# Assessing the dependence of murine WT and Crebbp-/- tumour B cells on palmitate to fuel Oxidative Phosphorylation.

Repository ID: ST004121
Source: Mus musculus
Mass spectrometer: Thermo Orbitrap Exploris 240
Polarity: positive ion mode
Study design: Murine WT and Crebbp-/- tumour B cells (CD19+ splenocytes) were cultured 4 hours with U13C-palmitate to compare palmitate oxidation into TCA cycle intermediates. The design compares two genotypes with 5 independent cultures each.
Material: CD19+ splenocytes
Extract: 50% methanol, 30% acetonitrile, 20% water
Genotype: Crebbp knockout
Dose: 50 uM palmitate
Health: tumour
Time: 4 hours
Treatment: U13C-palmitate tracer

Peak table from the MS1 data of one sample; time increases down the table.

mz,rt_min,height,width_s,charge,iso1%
118.086,12.39,7.4e5,39,-,-
176.122,12.43,4.9e5,4,-,-
212.139,12.44,5.5e4,23,-,-
291.640,12.48,6.0e5,336,-,-
370.001,12.48,8.1e4,172,-,-
827.756,12.48,6.9e4,3,-,-
212.090,12.49,3.3e5,17,-,-
130.098,12.49,1.9e5,4,-,-
158.092,12.49,1.2e5,5,-,-
175.113,12.51,2.4e5,10,-,-
175.113,12.51,9.7e4,10,-,-
175.132,12.51,6.3e4,6,-,-
328.202,12.51,5.2e4,25,-,-
175.114,12.52,3.1e5,14,-,-
175.127,12.52,6.4e4,13,-,-
261.160,12.52,5.8e4,89,-,-
597.295,12.54,2.5e5,12,1,25
157.108,12.54,9.3e4,14,-,-
238.115,12.54,8.6e4,12,-,-
238.643,12.56,8.7e4,40,-,-
295.078,12.56,8.0e4,10,-,-
124.041,12.56,5.9e4,9,-,-
176.116,12.57,6.2e5,13,-,-
197.101,12.57,3.2e5,12,-,-
127.098,12.57,2.1e5,9,-,-
254.093,12.57,1.4e5,10,-,-
219.083,12.57,1.0e5,13,-,-
368.196,12.57,9.1e4,11,-,-
206.117,12.57,5.2e4,38,-,-
130.098,12.59,3.2e5,11,-,-
174.087,12.59,6.2e4,15,-,-
387.204,12.60,5.9e4,5,-,-
215.094,12.62,1.7e5,71,-,-
252.163,12.62,5.3e4,13,-,-
194.085,12.64,8.4e5,30,-,-
171.149,12.64,3.2e5,229,-,-
175.133,12.65,5.6e4,16,-,-
101.079,12.70,2.8e5,9,-,-
124.041,12.70,5.3e4,8,-,-
212.109,12.72,7.2e4,15,-,-
